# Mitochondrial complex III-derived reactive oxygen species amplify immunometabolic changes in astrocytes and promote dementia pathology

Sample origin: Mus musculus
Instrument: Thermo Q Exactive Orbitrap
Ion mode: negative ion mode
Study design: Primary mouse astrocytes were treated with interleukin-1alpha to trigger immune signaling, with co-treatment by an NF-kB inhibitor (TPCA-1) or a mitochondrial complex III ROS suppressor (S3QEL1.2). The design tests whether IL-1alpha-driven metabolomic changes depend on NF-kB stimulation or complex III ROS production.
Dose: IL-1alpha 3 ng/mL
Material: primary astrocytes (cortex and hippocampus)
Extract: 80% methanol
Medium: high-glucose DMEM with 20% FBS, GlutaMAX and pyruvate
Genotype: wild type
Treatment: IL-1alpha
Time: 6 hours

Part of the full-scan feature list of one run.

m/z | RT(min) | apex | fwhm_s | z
355.111 | 10.13 | 3.0e5 | 13 | 1
401.102 | 10.13 | 2.6e5 | 14 | 1
466.167 | 10.13 | 1.9e5 | 15 | -
380.104 | 10.13 | 1.6e5 | 15 | -
97.029 | 10.13 | 1.6e5 | 15 | -
437.113 | 10.13 | 1.5e5 | 12 | -
99.045 | 10.13 | 1.4e5 | 40 | -
558.214 | 10.13 | 1.3e5 | 8 | -
289.089 | 10.13 | 1.3e5 | 9 | -
221.024 | 10.13 | 1.2e5 | 56 | -
309.131 | 10.13 | 1.2e5 | 9 | -
519.191 | 10.13 | 9.6e4 | 6 | -
270.003 | 10.13 | 8.1e4 | 7 | -
460.140 | 10.13 | 7.2e4 | 7 | -
128.033 | 10.13 | 4.3e4 | 16 | -
243.061 | 10.13 | 3.9e4 | 9 | -
225.061 | 10.15 | 5.7e5 | 38 | -
95.014 | 10.15 | 5.3e5 | 37 | -
191.067 | 10.15 | 3.6e5 | 12 | -
200.041 | 10.15 | 3.3e5 | 18 | -
73.029 | 10.15 | 3.3e5 | 44 | -
83.014 | 10.15 | 2.6e5 | 34 | -
176.044 | 10.15 | 1.6e5 | 7 | -
152.996 | 10.15 | 1.6e5 | 13 | -
111.009 | 10.15 | 1.6e5 | 28 | -
107.035 | 10.15 | 1.2e5 | 34 | -
282.057 | 10.15 | 1.1e5 | 15 | -
258.982 | 10.15 | 1.1e5 | 24 | -
127.040 | 10.15 | 9.9e4 | 5 | -
154.112 | 10.15 | 9.8e4 | 12 | -
259.078 | 10.15 | 9.5e4 | 9 | -
216.027 | 10.15 | 8.7e4 | 12 | -
318.067 | 10.15 | 8.6e4 | 7 | -
158.910 | 10.15 | 7.6e4 | 14 | -
232.049 | 10.15 | 7.2e4 | 8 | -
115.040 | 10.17 | 5.4e5 | 145 | -
122.025 | 10.17 | 4.1e5 | 15 | -
300.039 | 10.17 | 3.9e5 | 25 | -
95.976 | 10.17 | 3.2e5 | 15 | -
342.065 | 10.17 | 2.7e5 | 13 | -
179.049 | 10.17 | 2.6e5 | 7 | -
460.154 | 10.17 | 2.5e5 | 11 | -
141.019 | 10.17 | 2.0e5 | 27 | -
136.051 | 10.17 | 1.8e5 | 14 | -
72.017 | 10.17 | 1.3e5 | 39 | -
140.035 | 10.17 | 1.2e5 | 9 | -
260.980 | 10.17 | 1.2e5 | 25 | -
207.051 | 10.17 | 1.1e5 | 15 | -
261.058 | 10.17 | 1.1e5 | 11 | -
203.056 | 10.17 | 1.1e5 | 34 | -
350.094 | 10.17 | 9.7e4 | 11 | -
258.047 | 10.17 | 8.5e4 | 11 | -
185.082 | 10.17 | 8.1e4 | 8 | -
391.121 | 10.17 | 7.6e4 | 9 | -
178.992 | 10.17 | 7.3e4 | 39 | -
298.018 | 10.17 | 7.2e4 | 7 | -
252.039 | 10.17 | 7.1e4 | 9 | -
378.076 | 10.17 | 6.4e4 | 7 | -
170.997 | 10.19 | 3.0e5 | 15 | -
161.056 | 10.19 | 2.7e5 | 5 | -
133.014 | 10.19 | 2.4e5 | 19 | -
276.039 | 10.19 | 1.6e5 | 19 | -
321.079 | 10.19 | 1.4e5 | 13 | -
296.073 | 10.19 | 1.1e5 | 11 | -
154.011 | 10.19 | 1.0e5 | 15 | -
103.004 | 10.19 | 9.4e4 | 13 | -
119.030 | 10.19 | 7.9e4 | 32 | -
360.122 | 10.19 | 7.6e4 | 9 | -
231.052 | 10.19 | 4.1e4 | 11 | -
116.072 | 10.21 | 5.7e5 | 39 | -
99.009 | 10.21 | 2.4e5 | 44 | -
236.052 | 10.21 | 2.1e5 | 13 | -
178.972 | 10.21 | 2.0e5 | 13 | -
211.001 | 10.21 | 1.7e5 | 9 | -
365.051 | 10.21 | 1.1e5 | 14 | -
374.112 | 10.21 | 1.1e5 | 9 | -
288.090 | 10.21 | 1.0e5 | 7 | -
153.017 | 10.21 | 8.6e4 | 12 | -
154.014 | 10.21 | 8.6e4 | 22 | -
191.056 | 10.21 | 7.7e4 | 14 | -
367.171 | 10.21 | 7.3e4 | 8 | -
88.012 | 10.21 | 6.9e4 | 16 | -
323.064 | 10.21 | 6.3e4 | 13 | -
329.109 | 10.21 | 6.0e4 | 6 | -
194.049 | 10.23 | 5.7e5 | 11 | 1
144.030 | 10.23 | 4.3e5 | 14 | -
324.093 | 10.23 | 2.3e5 | 8 | -
420.118 | 10.23 | 2.3e5 | 7 | -
249.052 | 10.23 | 1.8e5 | 7 | -
117.929 | 10.23 | 1.4e5 | 15 | -
159.030 | 10.23 | 1.3e5 | 22 | -
223.020 | 10.23 | 1.2e5 | 9 | -
365.115 | 10.23 | 1.1e5 | 8 | -
311.098 | 10.23 | 1.1e5 | 13 | -
167.013 | 10.23 | 9.9e4 | 11 | -
320.092 | 10.23 | 9.0e4 | 11 | -
509.152 | 10.23 | 9.0e4 | 8 | -
86.025 | 10.23 | 8.0e4 | 17 | -
374.093 | 10.23 | 7.8e4 | 7 | -
344.072 | 10.23 | 6.4e4 | 8 | -
